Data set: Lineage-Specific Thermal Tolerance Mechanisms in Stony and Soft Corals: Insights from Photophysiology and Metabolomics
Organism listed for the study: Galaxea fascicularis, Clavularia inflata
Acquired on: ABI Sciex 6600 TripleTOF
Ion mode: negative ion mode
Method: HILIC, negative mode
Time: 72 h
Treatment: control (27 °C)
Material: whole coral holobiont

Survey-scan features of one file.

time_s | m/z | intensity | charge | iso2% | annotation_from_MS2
32 | 672.521 | 7.3e5 | 1 | - |
32 | 380.109 | 6.7e5 | - | - |
32 | 670.507 | 4.3e5 | - | - |
32 | 491.096 | 4.3e5 | 1 | - |
32 | 257.056 | 3.7e5 | 1 | - |
32 | 269.077 | 3.6e5 | - | - | C11H13N2O6-
32 | 642.475 | 3.5e5 | 1 | - |
32 | 334.068 | 3.4e5 | - | - |
32 | 135.945 | 3.1e5 | - | - |
32 | 460.101 | 1.7e5 | - | - |
32 | 210.076 | 1.4e5 | 1 | - |
32 | 279.062 | 1.4e5 | - | - |
32 | 275.168 | 1.3e5 | - | - |
32 | 137.940 | 1.3e5 | - | - |
32 | 143.035 | 1.2e5 | - | - |
32 | 614.443 | 1.1e5 | - | - |
32 | 255.063 | 1.1e5 | - | - |
32 | 624.202 | 8.2e4 | - | - |
32 | 213.040 | 7.8e4 | - | - |
32 | 109.942 | 7.5e4 | - | - |
32 | 289.082 | 7.3e4 | - | - |
32 | 558.102 | 6.4e4 | - | - |
32 | 239.068 | 4.8e4 | - | - |
32 | 231.076 | 4.7e4 | - | - |
32 | 441.152 | 4.0e4 | - | - |
33 | 327.163 | 8.6e5 | 1 | - |
33 | 424.135 | 8.3e5 | 1 | 6 |
33 | 408.141 | 7.9e5 | 1 | - |
33 | 156.066 | 7.6e5 | 1 | - | C7H10NO3-
33 | 411.140 | 4.4e5 | 1 | - |
33 | 616.459 | 3.3e5 | 1 | - |
33 | 1018.550 | 2.7e5 | 1 | 45 |
33 | 96.960 | 2.3e5 | - | - |
33 | 1078.569 | 1.7e5 | 1 | 42 |
33 | 602.443 | 1.4e5 | 1 | - |
33 | 240.087 | 1.2e5 | - | - |
33 | 345.156 | 1.1e5 | - | - |
33 | 631.192 | 9.6e4 | - | - |
33 | 365.099 | 9.1e4 | - | - |
33 | 383.108 | 5.1e4 | - | - |
33 | 447.071 | 4.4e4 | - | - |
33 | 376.152 | 1.8e7 | 1 | 3 |
33 | 251.104 | 6.9e6 | 1 | 2 |
33 | 753.310 | 5.1e6 | 1 | 12 |
33 | 126.056 | 1.2e6 | 1 | - |
33 | 951.545 | 3.3e5 | 1 | 43 |
33 | 492.160 | 2.8e5 | 1 | - |
33 | 742.258 | 1.2e5 | - | - |
33 | 476.075 | 1.2e5 | - | - |
33 | 446.119 | 1.1e5 | - | - |
33 | 151.051 | 9.9e4 | - | - |
33 | 649.233 | 9.2e4 | - | - |
33 | 374.959 | 8.6e4 | - | - |
33 | 300.071 | 7.0e4 | - | - |
33 | 162.955 | 6.1e4 | - | - |
33 | 462.149 | 5.4e4 | - | - |
33 | 205.062 | 4.1e4 | - | - |
34 | 308.090 | 1.4e7 | 1 | 2 | C13H14N3O6-
34 | 180.030 | 2.2e6 | 1 | - | C8H6NO4-
34 | 685.246 | 1.4e6 | 1 | - |
34 | 226.072 | 1.3e6 | 1 | - | C10H12NO5-
34 | 124.991 | 7.1e5 | - | - |
34 | 321.073 | 6.6e5 | 1 | - |
34 | 822.527 | 4.5e5 | - | - |
34 | 744.271 | 3.6e5 | 1 | - |
34 | 630.239 | 3.0e5 | 1 | - |
34 | 850.558 | 2.5e5 | 1 | - |
34 | 170.045 | 2.2e5 | - | - | C7H8NO4-
34 | 313.146 | 1.9e5 | - | - | C16H25O4S-
34 | 339.119 | 1.6e5 | - | - |
34 | 502.150 | 1.5e5 | - | - |
34 | 848.542 | 1.0e5 | - | - |
34 | 617.186 | 9.9e4 | - | - |
34 | 714.258 | 9.9e4 | 1 | - |
34 | 746.523 | 8.8e4 | 1 | - |
34 | 366.094 | 8.7e4 | - | - |
34 | 477.079 | 7.3e4 | - | - |
34 | 590.442 | 6.8e4 | - | - |
34 | 151.998 | 6.1e4 | - | - |
34 | 588.428 | 5.8e4 | - | - |
35 | 367.114 | 7.2e5 | 1 | - |
35 | 362.135 | 6.1e5 | 1 | - |
35 | 671.229 | 3.5e5 | 1 | 10 |
35 | 196.061 | 2.6e5 | - | - |
35 | 166.015 | 2.4e5 | - | - | C7H4NO4-
35 | 739.291 | 2.3e5 | 1 | - |
35 | 808.511 | 2.2e5 | 1 | - |
35 | 337.103 | 2.2e5 | 1 | - |
35 | 222.076 | 2.0e5 | - | - |
35 | 110.975 | 2.0e5 | - | - |
35 | 241.047 | 1.7e5 | - | - |
35 | 518.166 | 1.5e5 | - | - |
35 | 836.541 | 1.5e5 | - | - |
35 | 249.087 | 1.1e5 | - | - |
35 | 307.112 | 1.0e5 | - | - |
35 | 338.054 | 7.9e4 | - | - |
35 | 291.062 | 6.3e4 | - | - |
35 | 572.196 | 6.2e4 | - | - |
35 | 253.046 | 5.8e4 | - | - |
35 | 676.210 | 5.0e4 | - | - |
35 | 224.055 | 4.2e4 | - | - |
35 | 192.066 | 4.1e4 | - | - |
35 | 488.135 | 4.1e4 | - | - |
35 | 294.074 | 3.9e6 | 1 | 5 |
35 | 242.067 | 1.8e6 | 1 | - | C10H12NO6-
35 | 138.056 | 3.7e5 | - | - |
35 | 212.056 | 3.3e5 | - | - |
35 | 632.454 | 2.7e5 | 1 | - |
35 | 120.009 | 2.3e5 | - | - |
35 | 660.485 | 2.3e5 | 1 | - |
35 | 280.057 | 2.3e5 | - | - |
35 | 213.063 | 2.0e5 | - | - |
35 | 124.040 | 1.1e5 | - | - |
35 | 658.470 | 1.0e5 | 1 | - |
35 | 630.438 | 1.0e5 | 1 | - |
35 | 168.029 | 9.9e4 | - | - |
35 | 514.181 | 9.7e4 | - | - |
35 | 223.072 | 9.3e4 | - | - |
35 | 150.056 | 9.0e4 | - | - |
35 | 406.124 | 8.2e4 | - | - |
35 | 391.129 | 7.5e4 | - | - |
35 | 171.012 | 6.2e4 | - | - |
35 | 577.175 | 5.9e4 | - | - |
35 | 328.060 | 5.8e4 | - | - |
35 | 286.090 | 5.5e4 | - | - |
35 | 297.136 | 5.2e4 | - | - |
35 | 525.189 | 5.0e4 | - | - |
35 | 657.215 | 4.7e4 | - | - |
36 | 209.056 | 8.6e5 | 1 | - |
36 | 761.522 | 5.1e5 | 1 | - |
36 | 417.321 | 4.9e5 | - | - |
36 | 389.135 | 4.9e5 | - | - |
36 | 389.290 | 3.3e5 | - | - |
36 | 789.552 | 3.0e5 | 1 | - |
36 | 214.072 | 2.3e5 | - | - |
36 | 787.538 | 1.6e5 | 1 | - |
36 | 285.072 | 1.6e5 | - | - |
36 | 228.050 | 1.3e5 | - | - |
36 | 184.061 | 1.1e5 | - | - |
36 | 169.014 | 1.1e5 | - | - |
36 | 239.066 | 1.0e5 | - | - |
36 | 256.081 | 1.0e5 | - | - |
36 | 536.184 | 9.6e4 | - | - |
36 | 149.035 | 8.3e4 | - | - |
36 | 364.115 | 8.3e4 | - | - |
36 | 193.061 | 7.9e4 | - | - |
36 | 142.050 | 7.6e4 | - | - |
36 | 255.062 | 7.3e4 | - | - |
36 | 428.246 | 7.2e4 | - | - |
36 | 171.065 | 6.9e4 | - | - |
36 | 506.176 | 6.8e4 | - | - |
36 | 199.056 | 5.1e4 | - | - |
37 | 392.145 | 8.6e5 | 1 | - |
37 | 234.124 | 4.5e5 | 1 | - |
37 | 278.114 | 3.0e5 | 1 | - | C13H16N3O4-
37 | 207.114 | 1.8e5 | - | - |
37 | 188.082 | 1.5e5 | - | - |
37 | 406.264 | 1.4e5 | - | - |
37 | 161.072 | 1.3e5 | - | - | C9H9N2O-
37 | 220.062 | 1.1e5 | - | - |
37 | 267.098 | 1.1e5 | - | - |
37 | 238.072 | 9.2e4 | - | - |
37 | 174.019 | 8.2e4 | - | - |
37 | 757.270 | 7.4e4 | - | - |
37 | 129.019 | 6.7e4 | - | - |
37 | 61.988 | 6.3e4 | - | - |
37 | 343.158 | 5.4e4 | - | - |
37 | 656.452 | 5.1e4 | - | - |
37 | 330.108 | 4.9e4 | - | - |
37 | 340.119 | 4.8e4 | - | - |
37 | 379.116 | 4.7e4 | - | - |
37 | 769.300 | 4.5e4 | - | - |
37 | 313.104 | 9.9e5 | 1 | 3 |
37 | 244.082 | 5.1e5 | - | - |
37 | 234.077 | 1.7e5 | - | - |
37 | 236.092 | 1.7e5 | - | - |
37 | 759.509 | 1.5e5 | 1 | - |
37 | 198.040 | 1.4e5 | - | - |
37 | 877.568 | 1.3e5 | - | - |
37 | 905.599 | 8.9e4 | - | - |
37 | 627.412 | 8.2e4 | - | - |
37 | 272.077 | 7.3e4 | - | - |
37 | 258.061 | 6.2e4 | - | - |
37 | 193.097 | 5.5e4 | - | - |
37 | 265.087 | 4.9e4 | - | - |
37 | 785.292 | 4.6e4 | - | - |
37 | 220.108 | 4.3e4 | - | - |
38 | 303.233 | 7.6e6 | 1 | - |
38 | 331.264 | 6.3e6 | 1 | 5 |
38 | 301.217 | 3.4e6 | 1 | - |
38 | 255.233 | 2.5e6 | 1 | 9 |
38 | 253.217 | 2.2e6 | 1 | - |
38 | 327.232 | 1.3e6 | 1 | - |
38 | 283.093 | 1.3e6 | 1 | - |
38 | 281.248 | 1.2e6 | 1 | - |
38 | 275.201 | 9.4e5 | 1 | - |
38 | 399.140 | 9.2e5 | 1 | - |
38 | 329.248 | 8.5e5 | 1 | - |
38 | 305.246 | 8.1e5 | 1 | - |
38 | 279.232 | 7.9e5 | 1 | - |
